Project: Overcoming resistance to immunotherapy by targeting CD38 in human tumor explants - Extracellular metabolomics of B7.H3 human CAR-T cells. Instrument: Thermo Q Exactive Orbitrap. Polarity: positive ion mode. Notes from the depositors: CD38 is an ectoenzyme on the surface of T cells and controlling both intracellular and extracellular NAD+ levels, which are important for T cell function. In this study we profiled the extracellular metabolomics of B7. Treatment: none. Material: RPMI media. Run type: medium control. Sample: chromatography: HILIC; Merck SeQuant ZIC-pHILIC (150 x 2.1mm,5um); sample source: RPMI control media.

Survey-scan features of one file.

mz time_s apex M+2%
195.025 721 1.6e6 17
141.051 721 6.2e5 17
124.041 721 4.2e5 -
236.052 721 4.0e5 14
82.014 721 3.2e5 -
262.888 727 5.0e5 -
142.939 728 7.8e5 -
244.024 729 3.6e5 -
292.103 732 5.8e5 -
201.040 733 7.6e5 -
657.236 733 7.1e5 -
133.028 733 4.9e5 -
137.983 733 4.4e5 -
248.022 733 3.8e5 -
202.997 733 3.6e5 -
312.971 734 3.6e5 17
465.926 734 3.2e5 30
353.998 735 5.3e5 21
274.092 736 1.3e6 -
274.041 736 3.8e5 15
297.057 738 1.0e6 15
256.030 738 9.1e5 17
309.129 738 4.2e5 -
215.016 739 7.4e5 -
191.139 748 1.0e6 -
132.066 748 9.8e5 -
177.087 748 4.6e5 -
133.092 748 4.3e5 -
70.065 749 2.9e6 -
162.076 749 2.3e6 -
315.152 749 1.4e6 -
155.079 749 8.2e5 -
132.077 749 6.7e5 -
163.108 749 6.5e5 -
116.067 749 5.4e5 -
134.094 749 4.5e5 -
344.185 749 3.4e5 -
177.061 751 1.1e6 -
116.075 751 5.2e5 60
128.071 753 2.5e6 -
157.097 753 3.2e5 -
116.066 754 5.4e5 -
319.077 758 4.0e5 -
189.135 759 1.0e6 -
128.954 765 6.0e5 -
100.087 765 5.1e5 -
144.102 766 4.7e5 -
130.086 769 2.7e6 -
251.124 775 5.5e5 -
309.129 775 3.8e5 -
203.151 777 7.1e5 -
309.079 777 5.0e5 -
319.161 781 1.3e6 -
171.113 790 2.9e6 -
190.108 790 6.5e5 -
144.982 790 5.0e5 -
261.121 790 3.3e5 -
104.071 793 1.8e6 -
290.124 793 6.9e5 -
109.101 794 3.3e5 -
145.061 800 1.8e6 -
325.161 800 9.8e5 -
189.135 800 8.4e5 -
234.077 800 7.6e5 -
487.214 800 6.5e5 -
110.071 800 4.9e5 -
123.040 801 2.4e6 -
337.172 801 2.3e6 -
137.104 801 1.6e6 -
262.140 801 1.3e6 -
152.047 801 4.2e5 -
165.088 801 4.2e5 -
168.139 801 4.0e5 -
246.181 804 2.4e6 -
147.106 805 1.2e6 -
130.050 805 7.9e5 -
130.081 807 1.1e6 -
130.079 807 4.9e5 -
147.092 807 3.7e5 -
130.090 808 1.0e6 -
132.093 808 3.4e5 -
147.119 810 2.4e6 -
147.118 810 1.7e6 -
191.103 810 1.1e6 -
147.121 810 8.7e5 -
359.204 810 5.9e5 -
147.104 810 5.6e5 -
101.107 810 5.4e5 -
130.093 810 4.9e5 -
147.107 811 2.2e6 -
83.060 811 2.0e6 -
112.076 811 8.8e5 -
147.065 811 7.4e5 -
147.161 811 6.8e5 -
131.083 811 5.5e5 -
210.109 811 5.2e5 -
147.124 811 4.4e5 -
130.126 811 3.8e5 -
906.930 811 3.4e5 -
169.095 812 2.4e6 -
293.218 812 7.5e5 -
102.091 812 3.5e5 -
191.077 813 3.1e6 -
359.164 813 8.5e5 -
154.124 813 6.8e5 -
912.732 813 6.1e5 -
901.599 813 5.7e5 -
100.076 813 4.5e5 -
845.440 813 4.1e5 -
845.376 813 3.5e5 -
855.684 813 3.2e5 -
413.164 813 3.2e5 -
855.751 813 3.2e5 -
85.084 814 7.2e5 -
315.188 814 7.2e5 -
194.085 814 4.8e5 -
99.092 814 4.3e5 -
136.100 814 3.9e5 -
251.135 814 3.6e5 -
207.051 814 3.4e5 -
130.081 815 1.1e6 -
90.095 815 4.5e5 -
130.127 819 3.4e5 -
130.050 821 7.2e5 -
233.124 822 5.1e5 -
70.065 826 7.3e5 -
202.180 827 4.6e5 -
128.954 827 3.3e5 -
83.060 828 2.7e6 -
123.040 829 2.1e6 -
219.083 829 1.3e6 -
235.057 829 3.6e5 -
175.143 833 9.4e5 -
70.065 834 2.8e6 -
175.094 834 8.5e5 -
567.306 834 6.3e5 -
546.328 835 4.6e5 -
175.088 835 4.3e5 -
175.139 836 1.0e6 -
187.225 836 8.7e5 -
74.024 836 5.1e5 -
87.079 836 4.1e5 -
175.134 837 1.8e6 -
178.127 837 6.5e5 -
175.180 839 3.5e6 -
175.056 839 2.8e6 -
175.106 839 2.7e6 -
893.544 840 5.3e5 -
871.565 841 1.3e6 -
131.129 841 9.5e5 -
235.098 841 4.1e5 -
114.103 842 1.8e6 -
545.326 842 1.7e6 -
238.115 842 1.3e6 -
179.091 842 9.2e5 -
213.075 842 7.5e5 -
842.443 842 5.3e5 -
73.063 842 5.1e5 -
174.867 842 4.8e5 -
128.082 842 3.6e5 -
697.454 843 3.1e6 8
157.109 843 3.0e6 -
719.436 843 1.6e6 -
292.198 843 7.7e5 -
387.210 843 7.0e5 -
129.114 843 6.8e5 -
128.101 843 5.9e5 -
371.200 843 5.1e5 -
175.372 843 4.3e5 -
368.196 843 3.6e5 -
175.182 844 3.1e6 -
359.239 844 6.5e5 -
387.186 844 4.1e5 -
145.108 845 2.6e6 -
175.095 847 1.7e6 -
175.147 847 1.1e6 -
184.124 847 9.1e5 -
146.093 849 9.4e5 -
173.104 849 5.2e5 -
72.081 850 3.5e5 -
372.216 851 7.8e5 -
180.075 851 3.5e5 -
112.087 852 3.0e6 -
175.161 852 4.9e5 -
113.071 852 3.6e5 -
174.088 852 3.5e5 -
175.068 852 3.4e5 -
126.066 852 3.4e5 -
212.151 854 9.8e5 -
114.055 854 5.8e5 -
235.057 855 4.2e5 -
741.417 855 3.3e5 -
393.195 856 9.9e5 -
219.083 857 1.6e6 -
253.096 858 4.1e5 -
154.109 863 3.6e5 -
175.059 867 3.9e5 -
144.113 869 6.2e5 -
146.081 871 2.9e6 -
114.091 871 1.7e6 -
